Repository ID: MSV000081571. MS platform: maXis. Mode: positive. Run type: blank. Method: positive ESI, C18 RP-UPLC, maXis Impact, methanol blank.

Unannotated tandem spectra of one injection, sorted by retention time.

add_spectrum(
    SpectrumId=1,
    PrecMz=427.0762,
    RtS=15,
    peak_list={
    159.000: 8,
    170.996: 11,
    177.011: 4,
    179.021: 6,
    182.996: 5,
    185.011: 11,
    189.007: 6,
    194.999: 7,
    195.013: 7,
    201.008: 11,
    203.021: 7,
    207.016: 6,
    213.010: 5,
    219.015: 17,
    237.028: 13,
    261.030: 49,
    262.030: 5,
    279.039: 100,
    280.043: 5,
    281.040: 5,
    297.053: 4,
    307.035: 6,
    321.053: 5
}
)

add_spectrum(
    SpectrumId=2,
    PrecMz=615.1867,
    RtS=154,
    peak_list={
    301.074: 12,
    337.104: 100,
    338.111: 11
}
)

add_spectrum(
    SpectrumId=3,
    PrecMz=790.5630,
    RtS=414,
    peak_list={
    184.073: 100,
    185.080: 6,
    603.540: 23,
    604.535: 20,
    605.537: 12,
    606.557: 5,
    787.675: 6
}
)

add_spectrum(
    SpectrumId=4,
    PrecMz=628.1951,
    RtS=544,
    peak_list={
    83.050: 6,
    119.100: 6,
    147.067: 10,
    167.060: 16,
    223.065: 60,
    224.064: 18,
    225.045: 42,
    226.053: 9,
    227.030: 6,
    227.052: 8,
    228.017: 7,
    266.995: 10,
    267.073: 7,
    268.983: 10,
    281.053: 23,
    285.012: 59,
    286.022: 7,
    287.011: 14,
    297.087: 10,
    299.065: 44,
    300.062: 19,
    301.062: 16,
    303.019: 13,
    304.026: 7,
    341.022: 10,
    355.072: 100,
    356.072: 22,
    357.068: 26,
    359.033: 31,
    360.026: 12,
    361.024: 7,
    371.105: 10,
    372.104: 7,
    373.090: 14,
    429.099: 7,
    602.689: 6
}
)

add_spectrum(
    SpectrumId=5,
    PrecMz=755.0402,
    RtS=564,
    peak_list={
    117.093: 17,
    125.005: 11,
    126.059: 8,
    175.134: 8,
    184.074: 100,
    186.122: 10,
    215.144: 11,
    218.136: 8,
    233.174: 11,
    266.282: 7,
    266.968: 8,
    291.232: 7,
    310.057: 8,
    313.235: 12,
    339.296: 8,
    359.205: 8,
    361.274: 9,
    362.277: 11,
    363.289: 8,
    367.314: 6,
    389.267: 18,
    393.301: 8,
    447.293: 11,
    505.333: 21,
    506.352: 7,
    527.365: 7,
    591.498: 9,
    591.558: 7,
    621.430: 10,
    661.437: 8,
    679.459: 11,
    694.518: 7,
    695.494: 7,
    698.498: 7,
    737.494: 7,
    750.621: 7
}
)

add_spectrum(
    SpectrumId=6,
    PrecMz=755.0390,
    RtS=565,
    peak_list={
    99.090: 10,
    115.081: 8,
    120.966: 7,
    124.998: 6,
    130.100: 10,
    146.984: 6,
    184.072: 100,
    190.897: 8,
    197.111: 8,
    230.143: 10,
    244.162: 10,
    279.105: 6,
    313.197: 6,
    331.209: 18,
    353.222: 7,
    360.242: 7,
    363.293: 6,
    365.265: 7,
    371.243: 9,
    389.250: 18,
    393.290: 7,
    433.813: 11,
    447.288: 16,
    448.296: 10,
    465.271: 7,
    503.320: 8,
    505.338: 17,
    547.454: 6,
    563.383: 14,
    621.418: 14,
    622.425: 7,
    669.422: 8,
    679.456: 16,
    680.475: 7,
    686.935: 6,
    737.500: 17
}
)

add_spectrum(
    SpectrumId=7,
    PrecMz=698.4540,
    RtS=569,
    peak_list={
    81.072: 5,
    87.047: 7,
    203.128: 6,
    233.175: 6,
    280.266: 5,
    355.079: 6,
    359.030: 5,
    359.213: 6,
    388.748: 5,
    389.251: 5,
    417.249: 11,
    475.283: 5,
    533.324: 5,
    591.378: 6,
    649.413: 7,
    675.947: 6,
    676.434: 6,
    676.992: 7,
    698.450: 100
}
)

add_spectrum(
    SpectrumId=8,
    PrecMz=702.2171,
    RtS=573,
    peak_list={
    167.055: 10,
    169.057: 6,
    184.075: 26,
    223.064: 41,
    225.043: 28,
    226.043: 14,
    239.095: 5,
    267.000: 7,
    281.053: 18,
    282.054: 5,
    285.013: 31,
    286.010: 9,
    287.011: 7,
    297.083: 9,
    299.063: 48,
    300.064: 16,
    301.059: 14,
    303.021: 18,
    304.025: 8,
    341.015: 15,
    342.022: 7,
    355.071: 100,
    356.074: 38,
    357.072: 26,
    359.029: 60,
    360.031: 28,
    371.105: 23,
    372.110: 8,
    373.084: 18,
    429.090: 20,
    430.091: 8,
    431.091: 11,
    445.116: 12,
    698.439: 5,
    698.958: 12,
    699.461: 5
}
)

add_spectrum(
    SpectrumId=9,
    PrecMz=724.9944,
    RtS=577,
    peak_list={
    87.042: 34,
    117.098: 48,
    157.121: 85,
    157.148: 39,
    159.135: 33,
    175.135: 67,
    175.163: 35,
    184.074: 77,
    200.118: 38,
    203.138: 68,
    218.104: 41,
    221.135: 58,
    233.178: 34,
    307.304: 44,
    319.216: 100,
    331.171: 32,
    339.295: 53,
    341.200: 33,
    359.199: 55,
    361.276: 42,
    363.905: 41,
    417.249: 88,
    475.282: 75,
    533.353: 61,
    534.343: 39,
    538.352: 38,
    551.335: 38,
    591.369: 94,
    631.409: 73,
    640.906: 41,
    649.424: 77,
    698.952: 33,
    704.461: 46,
    704.963: 33,
    705.449: 62,
    707.463: 59
}
)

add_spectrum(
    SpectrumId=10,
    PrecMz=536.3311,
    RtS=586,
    peak_list={
    91.057: 7,
    106.065: 5,
    163.155: 4,
    171.038: 5,
    197.228: 4,
    253.046: 37,
    254.049: 7,
    282.279: 22,
    283.281: 8,
    296.163: 4,
    299.303: 13,
    307.112: 10,
    309.106: 100,
    310.110: 12,
    327.113: 12,
    328.123: 10,
    363.164: 8,
    365.169: 84,
    366.171: 24,
    389.242: 4,
    421.240: 14,
    487.309: 4,
    536.333: 14
}
)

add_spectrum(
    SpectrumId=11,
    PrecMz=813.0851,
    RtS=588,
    peak_list={
    117.094: 7,
    157.122: 6,
    175.136: 10,
    184.073: 100,
    185.081: 4,
    208.000: 7,
    215.144: 5,
    233.175: 9,
    331.208: 6,
    341.301: 4,
    377.299: 5,
    389.251: 11,
    447.292: 9,
    505.338: 10,
    506.350: 4,
    563.380: 7,
    564.378: 4,
    621.402: 6,
    622.424: 5,
    679.465: 9,
    737.509: 4,
    738.508: 6,
    795.553: 4
}
)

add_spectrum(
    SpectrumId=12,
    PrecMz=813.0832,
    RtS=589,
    peak_list={
    120.969: 6,
    157.120: 6,
    175.131: 14,
    176.131: 6,
    184.073: 100,
    185.077: 5,
    233.175: 11,
    255.185: 4,
    332.208: 4,
    389.253: 12,
    447.301: 13,
    448.303: 7,
    505.336: 8,
    563.378: 12,
    564.398: 6,
    621.423: 18,
    622.423: 10,
    629.564: 6,
    679.473: 7,
    719.494: 6,
    795.547: 8
}
)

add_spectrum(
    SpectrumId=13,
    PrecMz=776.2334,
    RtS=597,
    peak_list={
    87.043: 7,
    157.120: 4,
    167.055: 16,
    223.065: 34,
    224.066: 6,
    225.043: 11,
    226.042: 5,
    267.000: 7,
    281.051: 14,
    285.009: 24,
    286.008: 6,
    297.081: 11,
    299.063: 59,
    300.062: 16,
    301.060: 9,
    302.056: 5,
    303.022: 11,
    341.016: 15,
    342.021: 7,
    355.073: 100,
    356.074: 32,
    357.072: 19,
    359.030: 47,
    360.028: 13,
    361.030: 7,
    371.102: 40,
    372.107: 5,
    373.083: 18,
    374.086: 5,
    375.081: 5,
    429.092: 23,
    430.089: 11,
    431.094: 6,
    445.118: 7,
    504.104: 6
}
)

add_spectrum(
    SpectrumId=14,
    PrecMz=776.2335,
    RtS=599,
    peak_list={
    167.057: 18,
    223.063: 40,
    224.067: 13,
    225.043: 23,
    225.064: 14,
    227.023: 8,
    227.050: 6,
    239.091: 6,
    267.005: 12,
    268.974: 7,
    281.048: 20,
    285.012: 38,
    297.089: 11,
    298.090: 5,
    299.063: 77,
    300.060: 16,
    301.059: 10,
    303.026: 9,
    326.979: 5,
    341.013: 14,
    342.028: 5,
    355.072: 100,
    356.072: 51,
    357.069: 19,
    359.028: 46,
    360.029: 15,
    361.033: 9,
    371.102: 39,
    372.098: 8,
    373.085: 18,
    374.080: 8,
    429.093: 25,
    430.121: 7,
    431.089: 12,
    445.119: 12,
    503.107: 9
}
)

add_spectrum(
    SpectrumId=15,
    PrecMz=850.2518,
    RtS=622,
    peak_list={
    223.065: 15,
    225.045: 17,
    239.093: 7,
    281.051: 10,
    285.009: 15,
    286.010: 4,
    297.082: 5,
    299.060: 32,
    300.062: 9,
    303.026: 11,
    339.041: 4,
    341.024: 11,
    355.071: 100,
    356.071: 33,
    357.071: 18,
    359.029: 43,
    360.030: 16,
    361.029: 7,
    371.102: 41,
    372.099: 12,
    373.085: 9,
    374.077: 5,
    429.090: 23,
    430.096: 13,
    431.090: 6,
    445.123: 13
}
)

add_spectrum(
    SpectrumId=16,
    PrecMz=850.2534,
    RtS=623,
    peak_list={
    149.044: 7,
    167.057: 9,
    223.065: 16,
    224.057: 6,
    225.050: 11,
    239.101: 6,
    240.094: 6,
    268.982: 6,
    281.049: 15,
    285.014: 11,
    297.082: 5,
    299.062: 57,
    300.067: 9,
    303.024: 5,
    341.019: 13,
    355.072: 100,
    356.072: 32,
    357.074: 14,
    358.070: 5,
    359.026: 27,
    360.030: 11,
    361.028: 8,
    362.033: 4,
    371.101: 27,
    372.099: 9,
    373.081: 19,
    374.104: 4,
    375.079: 4,
    429.088: 21,
    430.089: 9,
    445.121: 11,
    446.123: 6
}
)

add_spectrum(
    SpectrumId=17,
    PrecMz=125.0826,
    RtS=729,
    peak_list={
    83.059: 54,
    83.115: 31,
    91.053: 23,
    95.066: 32,
    107.058: 63,
    109.070: 19,
    110.077: 29,
    123.091: 100
}
)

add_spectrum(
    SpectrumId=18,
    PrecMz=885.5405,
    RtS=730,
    peak_list={
    158.963: 5,
    226.953: 12,
    283.021: 100,
    284.022: 10,
    286.995: 4,
    301.031: 4,
    430.903: 5,
    603.533: 15,
    604.539: 7,
    605.549: 10,
    625.515: 5,
    626.530: 4,
    627.535: 8,
    883.517: 5,
    885.541: 20
}
)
